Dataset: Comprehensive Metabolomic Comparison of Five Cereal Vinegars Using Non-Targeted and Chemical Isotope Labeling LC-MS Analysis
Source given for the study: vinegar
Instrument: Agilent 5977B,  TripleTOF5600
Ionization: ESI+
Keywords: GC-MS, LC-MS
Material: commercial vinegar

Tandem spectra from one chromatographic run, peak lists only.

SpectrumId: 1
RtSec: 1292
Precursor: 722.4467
m/z	Abundance [%]
355.2281	22
355.2459	22
369.1606	25
371.1990	30
389.1768	70
390.1700	37
390.1943	48
676.3001	27
704.4113	45
722.4458	100
//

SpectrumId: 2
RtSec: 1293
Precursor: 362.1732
m/z	Abundance [%]
137.0639	23
162.0901	66
218.1547	38
219.1627	23
220.1080	7
228.0744	15
274.0833	16
344.2492	14
344.2654	100
362.1783	59
//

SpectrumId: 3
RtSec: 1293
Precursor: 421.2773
m/z	Abundance [%]
124.0416	37
127.0742	37
132.0863	30
144.0606	24
160.0756	100
187.0738	27
188.0837	63
220.1097	29
375.2117	26
403.1569	26
//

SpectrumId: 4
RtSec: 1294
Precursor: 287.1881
m/z	Abundance [%]
53.0446	18
55.0600	36
67.0559	100
91.0574	23
107.0889	76
109.1050	26
113.0568	26
//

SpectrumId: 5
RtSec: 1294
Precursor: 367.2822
m/z	Abundance [%]
109.1020	6
149.0173	5
195.0715	3
237.0757	3
286.1714	7
349.1645	4
349.1935	4
349.2094	4
367.2832	100
//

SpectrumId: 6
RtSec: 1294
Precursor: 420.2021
m/z	Abundance [%]
85.1047	9
124.0388	48
144.0581	19
149.0191	20
149.0294	4
157.0660	12
159.0915	16
187.0760	62
187.0960	18
219.1036	100
//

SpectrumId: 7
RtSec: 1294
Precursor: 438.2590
m/z	Abundance [%]
70.0674	68
86.0964	8
116.0723	12
213.1213	100
323.1824	3
323.2019	24
//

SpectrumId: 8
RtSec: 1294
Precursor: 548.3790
m/z	Abundance [%]
336.3326	40
548.3857	100
//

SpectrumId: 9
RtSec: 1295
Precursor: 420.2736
m/z	Abundance [%]
124.0399	32
129.0705	8
149.0190	100
173.0567	5
173.0901	14
187.0629	10
219.0968	63
225.0789	11
//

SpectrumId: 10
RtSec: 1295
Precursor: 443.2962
m/z	Abundance [%]
130.0834	5
397.2374	9
443.2921	100
//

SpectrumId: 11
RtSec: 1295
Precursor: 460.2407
m/z	Abundance [%]
138.0527	4
235.1014	17
256.1730	7
266.1390	2
363.1872	34
460.2404	100
//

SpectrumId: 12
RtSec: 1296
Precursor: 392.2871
m/z	Abundance [%]
149.0214	100
149.0422	8
150.0289	76
167.0299	22
249.1230	13
269.0133	14
//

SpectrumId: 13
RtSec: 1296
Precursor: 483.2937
m/z	Abundance [%]
70.0707	57
86.0981	11
213.1223	100
323.1836	41
349.1618	21
//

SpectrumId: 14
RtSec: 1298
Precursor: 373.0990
m/z	Abundance [%]
73.0477	27
193.0025	12
252.9643	43
266.9992	39
267.9913	15
268.9973	100
282.0325	15
283.0475	21
357.0470	21
357.0694	18
//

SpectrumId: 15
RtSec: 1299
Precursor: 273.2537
m/z	Abundance [%]
67.0532	81
81.0746	60
83.0876	30
95.0875	48
105.0691	85
133.1076	57
137.0943	78
175.1454	99
203.1802	24
228.1920	100
//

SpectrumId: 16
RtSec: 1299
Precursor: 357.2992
m/z	Abundance [%]
137.0927	9
161.0608	19
167.0683	15
179.0534	20
207.1036	17
233.1007	18
303.1896	100
321.1978	82
339.1853	28
339.2113	56
//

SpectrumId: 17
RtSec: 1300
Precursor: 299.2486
m/z	Abundance [%]
55.0594	10
72.0824	38
193.0014	19
205.0039	26
209.0294	33
250.9573	14
250.9884	100
267.0123	66
283.0514	23
283.0666	42
//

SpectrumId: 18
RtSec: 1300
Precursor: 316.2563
m/z	Abundance [%]
55.0552	11
67.0572	23
79.0594	20
81.0715	30
82.0761	20
95.0875	13
130.0762	11
147.1162	15
262.2138	10
280.2292	100
//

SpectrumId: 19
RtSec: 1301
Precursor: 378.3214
m/z	Abundance [%]
67.0585	9
95.0824	7
109.1034	6
261.2219	29
279.2311	100
297.2405	52
322.2025	13
337.2026	13
340.2096	17
340.2259	10
//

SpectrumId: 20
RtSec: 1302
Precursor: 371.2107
m/z	Abundance [%]
73.0485	30
248.9859	17
250.9670	43
265.0169	11
266.9982	100
281.0511	23
335.1878	36
353.1929	9
355.0719	35
371.2076	76
//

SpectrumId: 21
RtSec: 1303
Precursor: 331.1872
m/z	Abundance [%]
81.0771	16
95.0886	6
98.9855	100
145.0740	28
147.1257	21
167.1104	7
171.0881	30
195.0494	12
313.0381	91
313.2225	20
//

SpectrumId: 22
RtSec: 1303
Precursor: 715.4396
m/z	Abundance [%]
282.1796	54
381.2522	100
385.1856	19
424.3026	18
452.2846	23
481.2675	19
537.3258	22
537.3540	20
566.3201	20
676.4365	17
//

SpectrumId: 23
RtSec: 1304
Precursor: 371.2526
m/z	Abundance [%]
73.0474	30
248.9894	27
250.9641	51
265.0175	18
266.9984	100
268.9849	11
281.0491	21
285.0118	10
335.1874	31
355.0698	48
//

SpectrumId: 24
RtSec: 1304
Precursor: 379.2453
m/z	Abundance [%]
113.1002	1
221.0416	4
262.2328	3
280.2407	24
379.2499	100
//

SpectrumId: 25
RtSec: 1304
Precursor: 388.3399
m/z	Abundance [%]
73.0484	24
129.0547	15
207.0295	13
222.9416	15
248.9852	17
250.9646	32
266.9970	100
281.0526	20
352.1659	31
355.0717	87
//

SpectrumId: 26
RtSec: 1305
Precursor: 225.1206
m/z	Abundance [%]
91.0560	7
120.9940	16
135.0121	5
140.0481	6
164.9726	6
182.1057	10
191.0120	10
192.9981	83
193.0101	32
209.0250	100
//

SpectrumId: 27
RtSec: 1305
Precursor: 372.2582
m/z	Abundance [%]
73.0476	31
74.0498	17
249.9837	15
250.9706	21
251.9716	48
267.0080	16
268.0019	100
281.0457	22
336.2016	23
356.0682	47
//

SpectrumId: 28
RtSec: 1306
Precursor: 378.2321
m/z	Abundance [%]
81.0714	10
149.1334	11
151.1012	15
208.0784	11
261.2232	17
279.2323	100
297.2488	21
324.1944	22
340.2116	28
342.1977	8
//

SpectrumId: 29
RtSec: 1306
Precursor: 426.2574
m/z	Abundance [%]
86.0982	9
116.0671	33
388.1887	100
390.1793	100
//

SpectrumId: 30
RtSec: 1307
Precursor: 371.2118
m/z	Abundance [%]
73.0496	29
248.9861	18
250.9679	52
265.0268	12
266.9986	100
281.0542	14
335.1877	27
353.1966	14
355.0687	38
371.2100	52
//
